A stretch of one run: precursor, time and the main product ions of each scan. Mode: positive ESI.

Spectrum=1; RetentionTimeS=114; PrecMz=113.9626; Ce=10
Peak m/z	Relative
55.720	88
75.091	88
75.163	88
75.247	94
76.999	88
82.274	100
97.230	94

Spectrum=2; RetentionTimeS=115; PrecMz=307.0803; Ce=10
Peak m/z	Relative
52.927	24
122.022	30
127.136	23
169.094	24
184.029	23
185.035	45
231.040	23
240.783	21
251.823	41
252.985	23
262.035	100

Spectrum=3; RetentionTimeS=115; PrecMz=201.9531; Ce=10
Peak m/z	Relative
51.755	78
53.491	83
68.210	78
78.985	83
99.649	83
118.095	78
127.798	83
145.910	100
149.316	78

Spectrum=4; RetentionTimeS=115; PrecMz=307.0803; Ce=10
Peak m/z	Relative
84.046	23
89.092	19
106.970	21
136.839	19
152.915	41
155.886	21
186.875	21
210.878	36
220.820	21
225.889	100
231.036	33
231.043	38
250.900	45
263.087	25
288.071	36

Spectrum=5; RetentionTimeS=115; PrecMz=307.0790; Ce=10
Peak m/z	Relative
105.978	32
153.066	68
172.863	66
177.997	28
199.775	32
205.824	52
232.041	74
235.020	74
243.044	66
247.192	28
250.895	100
258.785	54
264.925	38

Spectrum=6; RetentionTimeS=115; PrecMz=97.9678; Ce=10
Peak m/z	Relative
52.528	50
62.051	47
68.747	47
73.153	53
80.973	100
82.262	50
89.521	50
95.194	47

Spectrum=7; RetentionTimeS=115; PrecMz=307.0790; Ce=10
Peak m/z	Relative
68.057	44
107.063	84
116.016	66
149.918	47
159.131	47
162.020	97
164.870	66
190.768	66
220.859	69
224.837	47
229.874	59
233.060	75
241.007	47
250.896	100
261.961	47
262.988	44

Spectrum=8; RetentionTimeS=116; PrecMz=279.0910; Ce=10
Peak m/z	Relative
110.066	8
186.814	9
197.972	9
201.049	12
279.090	100

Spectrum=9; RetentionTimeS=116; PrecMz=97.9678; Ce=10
Peak m/z	Relative
51.655	88
55.138	82
61.723	100
83.663	88

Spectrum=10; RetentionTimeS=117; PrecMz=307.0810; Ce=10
Peak m/z	Relative
93.033	29
98.977	71
116.014	39
136.039	65
138.999	33
154.047	78
177.931	39
209.885	53
210.122	45
218.904	65
230.886	59
231.042	100
243.047	49

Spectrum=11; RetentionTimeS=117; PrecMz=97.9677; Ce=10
Peak m/z	Relative
52.808	93
65.420	93
76.639	93
83.355	100

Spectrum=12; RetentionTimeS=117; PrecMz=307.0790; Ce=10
Peak m/z	Relative
109.049	80
142.028	46
158.008	60
174.035	49
187.055	43
209.872	43
209.901	100
215.114	40
231.043	94
233.057	54
242.803	40
263.729	40
291.065	54
305.198	40

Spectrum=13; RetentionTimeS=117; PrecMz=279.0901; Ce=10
Peak m/z	Relative
112.080	85
141.071	50
145.018	50
153.068	100
153.920	46
157.964	29
173.826	38
183.032	27
185.026	29
195.791	29
201.041	69
201.048	77
207.851	46
211.160	31
212.884	50
256.203	27
279.086	28
279.091	58

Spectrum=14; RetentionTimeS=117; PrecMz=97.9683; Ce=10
Peak m/z	Relative
73.484	100
89.766	100
92.463	93
92.867	100
94.690	93

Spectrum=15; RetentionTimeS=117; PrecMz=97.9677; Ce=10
Peak m/z	Relative
55.480	100
67.466	100
69.601	93

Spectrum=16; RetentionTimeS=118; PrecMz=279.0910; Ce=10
Peak m/z	Relative
62.916	100
77.978	23
90.128	21
172.859	21
201.041	36
201.048	39
202.049	68
216.093	42
279.095	50

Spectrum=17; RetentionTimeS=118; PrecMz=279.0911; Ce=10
Peak m/z	Relative
50.063	21
66.070	23
151.908	41
153.002	21
195.015	35
199.860	40
201.048	26
202.047	50
213.958	22
253.962	53
279.090	100

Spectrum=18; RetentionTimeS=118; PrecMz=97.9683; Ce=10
Peak m/z	Relative
53.797	93
75.291	100

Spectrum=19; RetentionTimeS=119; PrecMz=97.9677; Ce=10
Peak m/z	Relative
64.497	93
75.192	100
75.554	100
77.775	100
82.038	97

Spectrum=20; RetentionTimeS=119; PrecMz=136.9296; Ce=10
Peak m/z	Relative
59.351	78
65.352	83
76.803	78
81.038	78
112.746	100

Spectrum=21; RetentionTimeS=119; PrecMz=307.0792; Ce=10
Peak m/z	Relative
57.019	39
69.973	39
76.020	37
98.983	29
153.064	29
177.032	49
178.034	55
209.871	63
216.043	100
228.964	27
231.035	71
231.047	45
245.057	69
250.901	65
268.977	39
270.128	29

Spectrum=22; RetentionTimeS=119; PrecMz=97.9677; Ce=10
Peak m/z	Relative
53.436	83
59.664	78
65.636	78
74.522	78
75.307	100
76.868	83

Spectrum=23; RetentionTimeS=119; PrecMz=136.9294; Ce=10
Peak m/z	Relative
70.404	79
70.920	79
73.228	85
74.724	79
76.970	96
77.702	85
94.339	85
119.025	79
131.546	100

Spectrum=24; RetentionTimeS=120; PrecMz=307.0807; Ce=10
Peak m/z	Relative
62.091	29
96.924	100
110.962	33
131.054	94
133.941	31
146.956	62
180.883	50
185.035	58
225.183	31
228.889	98

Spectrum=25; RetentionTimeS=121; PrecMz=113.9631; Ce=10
Peak m/z	Relative
60.464	93
64.484	100
65.082	93
68.995	100
112.298	100

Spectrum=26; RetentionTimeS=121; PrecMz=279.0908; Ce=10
Peak m/z	Relative
82.902	15
132.016	14
174.054	18
198.968	16
201.039	43
202.049	14
279.088	100

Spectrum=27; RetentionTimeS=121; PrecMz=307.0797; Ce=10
Peak m/z	Relative
76.020	31
89.039	37
120.863	31
131.045	44
164.868	100
164.875	37
177.030	39
209.870	35
216.075	29
225.216	33
232.825	42
249.903	29
250.897	48
251.908	48
268.921	35
269.945	42

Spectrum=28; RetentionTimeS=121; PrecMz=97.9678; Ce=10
Peak m/z	Relative
61.654	94
81.821	100
94.939	88

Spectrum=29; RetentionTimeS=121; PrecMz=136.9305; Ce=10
Peak m/z	Relative
91.061	100
99.934	71
100.879	90
102.131	71
109.046	67

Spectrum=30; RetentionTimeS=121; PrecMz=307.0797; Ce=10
Peak m/z	Relative
97.992	32
116.016	43
125.884	32
155.071	36
160.007	86
162.022	59
196.857	36
218.007	50
231.039	61
233.058	41
235.019	100
243.044	34
244.048	32
266.331	41
274.252	34

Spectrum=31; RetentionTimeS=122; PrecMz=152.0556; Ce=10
Peak m/z	Relative
58.061	32
116.931	34
135.031	100
145.886	36
152.052	52

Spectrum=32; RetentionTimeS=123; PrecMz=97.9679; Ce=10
Peak m/z	Relative
62.264	100
69.861	60
74.770	64
84.304	64
85.786	56

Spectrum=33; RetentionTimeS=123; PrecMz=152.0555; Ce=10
Peak m/z	Relative
73.095	70
79.952	75
119.977	75
128.101	95
135.031	100
152.058	85

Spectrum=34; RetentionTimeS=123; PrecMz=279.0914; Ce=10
Peak m/z	Relative
116.061	19
118.968	14
164.895	21
170.984	15
174.869	17
176.878	32
201.048	100
202.048	42
272.342	14
279.088	50

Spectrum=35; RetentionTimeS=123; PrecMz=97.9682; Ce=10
Peak m/z	Relative
61.971	93
64.509	93
95.631	100

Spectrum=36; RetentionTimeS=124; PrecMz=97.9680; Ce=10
Peak m/z	Relative
50.941	70
58.073	85
66.999	75
75.880	70
87.943	100

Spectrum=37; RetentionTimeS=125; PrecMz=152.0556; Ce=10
Peak m/z	Relative
66.065	48
81.992	42
86.869	48
107.033	78
111.967	91
112.964	82
152.059	100

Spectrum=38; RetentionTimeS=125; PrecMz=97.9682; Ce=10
Peak m/z	Relative
61.994	100
68.358	55
70.986	53
71.148	53
79.694	53

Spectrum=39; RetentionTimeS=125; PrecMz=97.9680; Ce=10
Peak m/z	Relative
70.305	70
78.811	75
90.942	100
91.198	70

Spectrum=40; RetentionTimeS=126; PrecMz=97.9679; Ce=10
Peak m/z	Relative
52.198	87
57.963	88
73.421	100
87.824	86
88.448	82
92.599	88

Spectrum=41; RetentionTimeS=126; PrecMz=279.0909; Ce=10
Peak m/z	Relative
159.893	70
198.864	100
201.044	95

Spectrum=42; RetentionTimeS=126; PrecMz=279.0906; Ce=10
Peak m/z	Relative
76.041	35
93.898	30
138.136	33
173.051	46
185.856	59
196.884	48
199.851	35
201.042	76
202.047	37
209.116	30
213.885	37
218.887	39
239.035	50
244.806	33
266.792	30
279.089	69
279.095	100

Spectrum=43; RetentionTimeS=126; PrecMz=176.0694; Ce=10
Peak m/z	Relative
74.919	26
92.111	20
107.088	26
118.921	39
123.971	23
136.929	31
147.145	20
158.059	53
176.067	100

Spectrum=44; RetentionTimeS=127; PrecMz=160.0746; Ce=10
Peak m/z	Relative
57.941	18
63.891	12
71.878	12
74.921	12
89.963	11
117.059	26
132.079	41
139.826	12
155.066	20
160.073	100

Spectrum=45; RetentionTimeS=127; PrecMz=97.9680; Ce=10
Peak m/z	Relative
65.590	93
70.643	100
70.657	100
81.440	93
93.802	100

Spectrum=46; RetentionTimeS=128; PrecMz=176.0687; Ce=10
Peak m/z	Relative
71.962	44
77.037	100
118.919	67
130.064	72
151.113	39
176.067	78

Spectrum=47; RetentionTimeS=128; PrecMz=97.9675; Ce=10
Peak m/z	Relative
70.974	100
71.290	93
80.503	100
80.727	93

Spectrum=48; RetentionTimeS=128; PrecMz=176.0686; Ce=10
Peak m/z	Relative
69.965	29
71.964	27
109.902	27
118.858	31
118.917	52
158.057	100
158.957	33
176.068	83

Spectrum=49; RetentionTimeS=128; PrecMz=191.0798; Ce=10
Peak m/z	Relative
107.047	68
147.062	100
151.904	75
152.906	75
162.054	61
171.126	50
173.934	57
174.052	60
176.065	54

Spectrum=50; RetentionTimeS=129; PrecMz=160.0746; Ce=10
Peak m/z	Relative
52.976	23
60.990	13
101.904	16
110.022	16
117.062	17
132.082	21
133.065	27
134.062	22
160.073	100

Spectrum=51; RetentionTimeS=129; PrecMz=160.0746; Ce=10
Peak m/z	Relative
74.946	26
77.038	42
105.068	48
133.083	35
140.047	53
142.067	100
143.073	26
144.041	61
145.105	24
146.060	35
148.840	24
158.055	23
160.073	61

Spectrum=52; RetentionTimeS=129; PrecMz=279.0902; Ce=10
Peak m/z	Relative
109.054	20
135.121	18
184.188	24
190.895	75
199.848	32
201.042	18
201.049	40
222.917	33
243.278	20
243.885	33
252.249	19
279.088	100

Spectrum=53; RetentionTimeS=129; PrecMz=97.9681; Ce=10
Peak m/z	Relative
65.319	60
86.642	56
94.181	100

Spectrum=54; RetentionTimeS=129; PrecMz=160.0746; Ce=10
Peak m/z	Relative
55.946	28
87.000	28
97.969	18
105.066	48
111.859	18
111.864	18
115.049	36
115.054	25
118.042	18
135.063	38
144.041	23
160.072	100

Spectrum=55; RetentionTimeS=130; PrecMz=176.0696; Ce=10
Peak m/z	Relative
69.090	29
73.922	45
100.115	31
118.918	100
133.052	71
176.071	40

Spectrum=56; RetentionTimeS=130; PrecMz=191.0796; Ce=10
Peak m/z	Relative
69.095	15
76.009	15
113.966	15
125.135	15
133.898	26
135.063	19
145.051	27
146.061	20
147.065	19
152.902	40
162.053	100
163.064	51
170.910	27
177.074	24
181.055	15

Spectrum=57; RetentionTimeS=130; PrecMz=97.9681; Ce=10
Peak m/z	Relative
50.738	58
62.034	62
64.731	62
67.812	100
75.594	62
87.361	62

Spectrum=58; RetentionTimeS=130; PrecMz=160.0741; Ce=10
Peak m/z	Relative
77.037	28
89.038	28
91.052	58
106.063	25
132.081	57
142.062	34
153.827	22
160.075	100

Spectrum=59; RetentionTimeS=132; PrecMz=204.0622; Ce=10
Peak m/z	Relative
66.936	11
158.059	100
176.070	28
177.072	12

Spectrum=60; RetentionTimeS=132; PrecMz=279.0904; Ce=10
Peak m/z	Relative
64.962	33
68.085	33
145.983	33
171.865	96
176.219	33
199.863	42
201.048	100
217.875	33
222.082	60
227.017	49
239.026	40
279.088	80

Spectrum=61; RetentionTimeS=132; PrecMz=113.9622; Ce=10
Peak m/z	Relative
56.167	100
74.653	93
77.936	93
79.561	93
92.115	93
94.560	100
100.408	100
107.534	100
110.349	100

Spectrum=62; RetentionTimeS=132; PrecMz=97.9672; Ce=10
Peak m/z	Relative
54.069	100
55.325	85
59.739	91
72.353	91
74.475	88

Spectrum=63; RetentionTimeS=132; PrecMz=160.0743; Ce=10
Peak m/z	Relative
82.046	41
85.062	47
116.931	44
121.850	44
127.988	41
132.079	100
158.062	41
160.073	85

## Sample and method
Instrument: Waters SYNAPT G2-S
